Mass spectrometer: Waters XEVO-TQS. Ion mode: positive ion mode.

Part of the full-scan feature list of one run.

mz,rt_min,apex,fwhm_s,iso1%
596.247,4.59,1.3e8,19,-
597.399,4.59,1.3e8,16,-
597.335,4.59,1.3e8,16,-
597.271,4.59,1.3e8,19,-
597.207,4.59,1.3e8,19,-
597.143,4.59,1.3e8,19,-
597.079,4.59,1.3e8,22,-
597.015,4.59,1.3e8,22,-
596.951,4.59,1.3e8,22,-
596.887,4.59,1.3e8,22,-
679.394,4.59,1.3e8,16,-
679.458,4.59,1.3e8,16,-
187.321,4.59,1.3e8,22,-
516.042,4.59,1.3e8,16,-
515.978,4.59,1.3e8,16,-
515.914,4.59,1.3e8,16,-
515.850,4.59,1.3e8,16,-
515.786,4.59,1.3e8,19,-
515.722,4.59,1.3e8,19,-
515.658,4.59,1.3e8,22,-
515.594,4.59,1.3e8,22,-
515.530,4.59,1.3e8,22,-
515.466,4.59,1.3e8,22,-
515.402,4.59,1.3e8,25,-
515.338,4.59,1.3e8,28,-
679.330,4.59,1.3e8,16,-
678.178,4.59,1.3e8,16,-
678.242,4.59,1.3e8,19,-
678.306,4.59,1.3e8,19,-
678.370,4.59,1.3e8,19,-
678.434,4.59,1.3e8,19,-
678.498,4.59,1.3e8,19,-
678.562,4.59,1.3e8,22,-
678.626,4.59,1.3e8,22,-
678.690,4.59,1.3e8,22,-
678.754,4.59,1.3e8,22,-
678.818,4.59,1.3e8,22,-
678.882,4.59,1.3e8,22,-
678.946,4.59,1.3e8,22,-
679.010,4.59,1.3e8,19,-
679.074,4.59,1.3e8,19,-
679.138,4.59,1.3e8,19,-
679.202,4.59,1.3e8,19,-
679.266,4.59,1.3e8,19,-
269.522,4.59,1.3e8,19,-
269.458,4.59,1.3e8,22,-
761.387,4.59,1.3e8,16,-
761.451,4.59,1.3e8,13,-
350.888,4.59,1.3e8,16,-
104.796,4.59,1.3e8,22,-
104.860,4.59,1.3e8,22,-
104.924,4.59,1.3e8,22,-
104.988,4.59,1.3e8,22,-
105.052,4.59,1.3e8,22,-
105.116,4.59,1.3e8,22,-
843.827,4.59,1.3e8,13,-
843.763,4.59,1.3e8,13,-
843.699,4.59,1.3e8,13,-
350.824,4.59,1.3e8,19,-
843.571,4.59,1.3e8,13,-
842.739,4.59,1.3e8,19,-
842.611,4.59,1.3e8,19,-
842.547,4.59,1.3e8,19,-
842.483,4.59,1.3e8,19,-
842.355,4.59,1.3e8,19,-
842.291,4.59,1.3e8,19,-
842.099,4.59,1.3e8,13,-
350.760,4.59,1.3e8,16,-
842.931,4.59,1.3e8,19,-
760.875,4.59,1.3e8,19,-
350.952,4.59,1.3e8,19,-
760.811,4.59,1.3e8,19,-
351.016,4.59,1.3e8,19,-
760.747,4.59,1.3e8,19,-
760.683,4.59,1.3e8,19,-
760.619,4.59,1.3e8,19,-
760.555,4.59,1.3e8,19,-
761.323,4.59,1.3e8,16,-
760.491,4.59,1.3e8,19,-
760.427,4.59,1.3e8,19,-
760.939,4.59,1.3e8,19,-
760.363,4.59,1.3e8,19,-
760.299,4.59,1.3e8,19,-
760.235,4.59,1.3e8,19,-
760.171,4.59,1.3e8,16,-
761.003,4.59,1.3e8,19,-
761.259,4.59,1.3e8,16,-
761.195,4.59,1.3e8,19,-
761.067,4.59,1.3e8,19,-
761.131,4.59,1.3e8,19,-
350.695,4.59,1.3e8,16,-
679.522,4.59,1.3e8,13,-
350.631,4.59,1.3e8,16,-
679.586,4.59,1.3e8,16,-
761.515,4.59,1.3e8,13,-
351.080,4.59,1.3e8,16,-
270.098,4.59,1.3e8,19,-
597.463,4.59,1.3e8,16,-
843.891,4.59,1.3e8,13,-
843.955,4.59,1.3e8,13,-
269.906,4.59,1.3e8,19,-
516.106,4.59,1.3e8,16,-
104.732,4.59,1.3e8,19,-
269.970,4.59,1.3e8,19,-
351.144,4.59,1.3e8,16,-
597.527,4.59,1.3e8,16,-
269.842,4.59,1.3e8,19,-
187.385,4.59,1.3e8,16,-
761.643,4.59,1.3e8,13,-
761.579,4.59,1.3e8,13,-
269.586,4.59,1.3e8,19,-
679.650,4.59,1.3e8,16,-
270.034,4.59,1.3e8,19,-
433.530,4.59,1.3e8,16,-
350.567,4.59,1.3e8,16,-
269.778,4.59,1.3e8,19,-
760.107,4.59,1.3e8,16,-
516.170,4.59,1.3e8,16,-
270.162,4.59,1.3e8,19,-
597.591,4.59,1.2e8,16,-
269.714,4.59,1.2e8,19,-
844.019,4.59,1.2e8,13,-
761.707,4.59,1.2e8,13,-
679.714,4.59,1.2e8,16,-
597.719,4.59,1.2e8,16,-
597.847,4.59,1.2e8,16,-
679.778,4.59,1.2e8,13,-
597.655,4.59,1.2e8,16,-
269.650,4.59,1.2e8,19,-
679.842,4.59,1.2e8,13,-
351.208,4.59,1.2e8,16,-
761.835,4.59,1.2e8,13,-
433.594,4.59,1.1e8,16,-
761.771,4.59,1.1e8,13,-
433.658,4.59,1.1e8,16,-
433.978,4.59,1.1e8,16,-
596.183,4.59,1.1e8,16,-
597.783,4.59,1.1e8,16,-
761.899,4.59,1.1e8,13,-
350.503,4.59,1.1e8,16,-
597.911,4.59,1.1e8,16,-
516.234,4.59,1.1e8,16,-
270.226,4.59,1.1e8,19,-
597.975,4.59,1.1e8,16,-
434.042,4.59,1.1e8,16,-
433.786,4.59,1.0e8,16,-
598.039,4.59,1.0e8,16,-
433.914,4.59,1.0e8,16,-
679.970,4.59,1.0e8,16,-
433.850,4.59,1.0e8,16,-
433.722,4.59,1.0e8,16,-
761.963,4.59,9.9e7,13,-
434.106,4.59,9.9e7,16,-
351.272,4.59,9.5e7,16,-
680.034,4.59,9.3e7,13,-
678.114,4.59,8.9e7,13,-
434.170,4.59,8.8e7,16,-
598.103,4.59,8.7e7,16,-
516.298,4.59,8.6e7,16,-
270.290,4.59,8.1e7,22,-
350.439,4.59,7.7e7,19,-
598.167,4.59,7.4e7,13,-
434.234,4.59,6.8e7,16,-
516.362,4.59,6.4e7,16,-
351.336,4.59,6.3e7,16,-
760.043,4.59,6.3e7,16,-
434.298,4.59,5.5e7,13,-
516.426,4.59,5.4e7,16,-
350.375,4.59,5.0e7,19,-
516.554,4.59,4.7e7,22,-
516.490,4.59,4.7e7,28,-
516.682,4.59,4.3e7,22,-
516.618,4.59,4.3e7,25,-
516.874,4.59,4.2e7,13,-
105.180,4.64,1.3e8,22,-
432.250,4.64,6.7e7,22,-
567.890,4.69,3.8e7,19,-
538.766,4.75,6.8e7,25,-
702.885,4.75,6.6e7,13,-
538.830,4.75,6.6e7,19,-
620.762,4.75,6.6e7,25,-
702.693,4.75,6.4e7,16,-
538.638,4.75,6.4e7,25,-
292.889,4.75,6.4e7,28,-
538.702,4.75,6.3e7,13,-
702.757,4.75,6.3e7,9,-
538.894,4.75,6.2e7,19,-
538.510,4.75,6.2e7,13,-
620.826,4.75,6.2e7,25,-
538.574,4.75,6.1e7,13,-
784.813,4.75,6.1e7,16,-
538.958,4.75,6.1e7,19,-
702.821,4.75,6.1e7,22,-
620.698,4.75,6.1e7,13,-
293.081,4.75,6.1e7,19,-
784.750,4.75,6.0e7,16,-
784.686,4.75,6.0e7,19,-
702.565,4.75,6.0e7,13,-
702.949,4.75,6.0e7,22,-
784.494,4.75,6.0e7,9,-
539.022,4.75,5.9e7,16,-
784.878,4.75,5.9e7,9,-
702.629,4.75,5.9e7,13,-
620.954,4.75,5.8e7,25,-
702.373,4.75,5.7e7,9,-
702.501,4.75,5.6e7,13,-
620.890,4.75,5.6e7,25,-
702.437,4.75,5.6e7,19,-
539.086,4.75,5.5e7,13,-
620.570,4.75,5.5e7,13,-
292.825,4.75,5.5e7,32,-
538.446,4.75,5.4e7,13,-
620.634,4.75,5.3e7,19,-
703.013,4.75,5.3e7,13,-
621.018,4.75,5.2e7,13,-
620.506,4.75,5.2e7,25,-
784.302,4.75,5.1e7,19,-
620.442,4.75,5.1e7,13,-
702.309,4.75,5.0e7,9,-
292.633,4.75,5.0e7,16,-
538.318,4.75,4.7e7,13,-
620.378,4.75,4.7e7,13,-
292.569,4.75,4.6e7,19,-
539.150,4.75,4.6e7,28,-
538.382,4.75,4.5e7,13,-
703.077,4.75,4.5e7,13,-
292.505,4.75,4.3e7,16,-
621.082,4.75,4.2e7,13,-
456.767,4.75,4.0e7,16,-
456.831,4.75,4.0e7,16,-
539.214,4.75,4.0e7,16,-
457.023,4.75,3.9e7,16,-
456.895,4.75,3.9e7,16,-
620.314,4.75,3.8e7,13,-
456.703,4.75,3.8e7,16,-
456.959,4.75,3.8e7,16,-
456.575,4.75,3.8e7,16,-
456.639,4.75,3.8e7,16,-
621.146,4.75,3.7e7,13,-
456.511,4.75,3.6e7,13,-
129.189,4.80,6.9e7,32,-
292.953,4.80,5.9e7,32,-
293.017,4.80,5.8e7,32,-
293.145,4.80,5.3e7,28,-
292.761,4.80,5.2e7,19,-
292.697,4.80,5.2e7,19,-
293.209,4.80,4.2e7,19,-
128.997,4.85,9.4e7,32,-
129.061,4.85,9.1e7,32,-
128.869,4.85,8.6e7,28,-
128.933,4.85,8.6e7,32,-
128.805,4.85,8.4e7,32,-
128.741,4.85,8.1e7,28,-
129.125,4.85,8.1e7,35,-
128.677,4.85,7.4e7,28,-
128.613,4.85,6.2e7,28,-
128.549,4.85,5.1e7,28,-
129.253,4.85,4.9e7,32,-
513.929,4.90,7.4e7,177,-
486.148,4.90,6.3e7,187,-
458.943,4.90,4.4e7,180,-
459.007,4.90,4.3e7,184,-
459.327,4.96,4.5e7,193,-
486.084,5.06,6.0e7,187,-
486.661,5.06,5.1e7,180,-
486.340,5.12,6.9e7,187,-
486.468,5.12,6.6e7,196,-
486.212,5.12,6.5e7,190,-
486.020,5.12,5.9e7,196,-
486.596,5.12,5.4e7,199,-
485.892,5.12,4.6e7,184,-
486.724,5.12,4.2e7,190,-
513.993,5.22,8.7e7,180,-
514.121,5.43,1.0e8,180,-
268.050,5.70,3.8e7,130,-
514.057,5.85,8.9e7,177,-
513.801,5.85,3.7e7,155,-
486.532,6.01,6.0e7,199,-
267.922,6.17,4.1e7,130,-
267.986,6.17,4.0e7,130,-
267.858,6.17,3.9e7,130,-
268.114,6.17,3.7e7,130,-
267.794,6.17,3.7e7,130,-
486.404,6.22,6.7e7,187,-
757.675,6.59,6.5e7,28,-
683.938,6.59,6.1e7,44,-
757.739,6.59,6.0e7,38,-
683.810,6.59,5.8e7,35,-
758.443,6.59,5.7e7,25,-
758.315,6.59,5.6e7,25,-
683.874,6.59,5.6e7,41,-
683.746,6.59,5.6e7,32,-
683.682,6.59,5.5e7,28,-
758.763,6.59,5.2e7,28,-
758.827,6.59,5.1e7,28,-
758.699,6.59,5.0e7,32,-
759.083,6.59,4.9e7,47,-
757.483,6.59,4.9e7,25,-
758.891,6.59,4.8e7,51,-
758.955,6.59,4.8e7,28,-
683.618,6.59,4.7e7,44,-
684.258,6.59,4.7e7,66,-
683.554,6.59,4.5e7,41,-
831.858,6.59,4.5e7,28,-
831.922,6.59,4.4e7,28,-
759.467,6.59,4.4e7,47,-
759.659,6.59,4.4e7,35,-
759.723,6.59,4.3e7,28,-
831.986,6.59,4.2e7,25,-
760.043,6.59,4.2e7,32,-
831.794,6.59,4.2e7,25,-
759.787,6.59,4.2e7,28,-
831.730,6.59,4.2e7,25,-
684.514,6.59,4.2e7,47,-
832.050,6.59,4.1e7,25,-
832.114,6.59,4.1e7,28,-
684.579,6.59,4.1e7,41,-
832.370,6.59,4.1e7,25,-
684.835,6.59,4.0e7,41,-
831.666,6.59,4.0e7,28,-
832.178,6.59,4.0e7,25,-
685.027,6.59,4.0e7,25,-
832.242,6.59,4.0e7,25,-
760.171,6.59,3.9e7,32,-
831.602,6.59,3.9e7,25,-
832.434,6.59,3.9e7,25,-
685.091,6.59,3.9e7,41,-
832.306,6.59,3.8e7,25,-
832.818,6.59,3.8e7,25,-
684.771,6.59,3.7e7,60,-
831.538,6.59,3.7e7,25,-
832.498,6.59,3.7e7,28,-
832.754,6.59,3.6e7,25,-
832.562,6.59,3.6e7,25,-
685.219,6.59,3.5e7,25,-
757.931,6.64,7.0e7,25,-
757.867,6.64,7.0e7,25,-
757.803,6.64,6.7e7,25,-
757.995,6.64,6.5e7,25,-
758.059,6.64,6.4e7,25,-
684.002,6.64,6.3e7,25,-
684.130,6.64,6.1e7,25,-
758.123,6.64,6.0e7,25,-
684.066,6.64,5.8e7,41,-
758.187,6.64,5.8e7,54,-
757.611,6.64,5.7e7,35,-
758.379,6.64,5.6e7,25,-
758.251,6.64,5.6e7,25,-
758.635,6.64,5.5e7,25,-
757.547,6.64,5.4e7,25,-
758.507,6.64,5.3e7,41,-
758.571,6.64,5.1e7,32,-
684.195,6.64,5.1e7,35,-
759.019,6.64,4.8e7,35,-
759.211,6.64,4.8e7,28,-
684.387,6.64,4.6e7,28,-
759.851,6.64,4.5e7,25,-
759.147,6.64,4.5e7,35,-
684.322,6.64,4.5e7,47,-
684.450,6.64,4.4e7,44,-
759.403,6.64,4.3e7,28,-
759.531,6.64,4.2e7,28,-
760.107,6.64,4.2e7,35,-
759.339,6.64,4.2e7,25,-
683.490,6.64,4.2e7,25,-
759.915,6.64,4.2e7,28,-
759.275,6.64,4.1e7,35,-
759.979,6.64,4.1e7,25,-
684.963,6.64,4.0e7,28,-
759.595,6.64,3.9e7,51,-
684.706,6.64,3.9e7,35,-
684.899,6.64,3.9e7,63,-
684.643,6.64,3.8e7,51,-
685.539,6.64,3.6e7,25,-
685.155,6.70,4.2e7,25,-
757.419,6.70,3.8e7,25,-
240.010,8.02,1.2e8,9,-
240.074,8.02,1.2e8,9,-
239.882,8.02,1.2e8,9,-
240.138,8.02,1.1e8,9,-
239.946,8.02,1.1e8,9,-
240.202,8.02,1.1e8,9,-
240.266,8.02,9.7e7,13,-
240.330,8.02,7.6e7,13,-
144.875,8.02,5.4e7,16,-
144.939,8.02,5.3e7,16,-
144.811,8.02,5.0e7,16,-
145.067,8.02,5.0e7,16,-
145.131,8.02,4.8e7,16,-
145.003,8.02,4.8e7,13,-
144.747,8.02,4.8e7,22,-
145.195,8.02,4.3e7,16,-
240.394,8.02,4.2e7,16,-
144.683,8.02,3.9e7,19,-
144.619,8.02,3.8e7,16,-
238.089,8.07,1.3e8,13,-
237.769,8.07,1.3e8,13,-
237.705,8.07,1.3e8,13,-
683.874,9.28,1.3e8,25,-
683.938,9.28,1.3e8,25,-
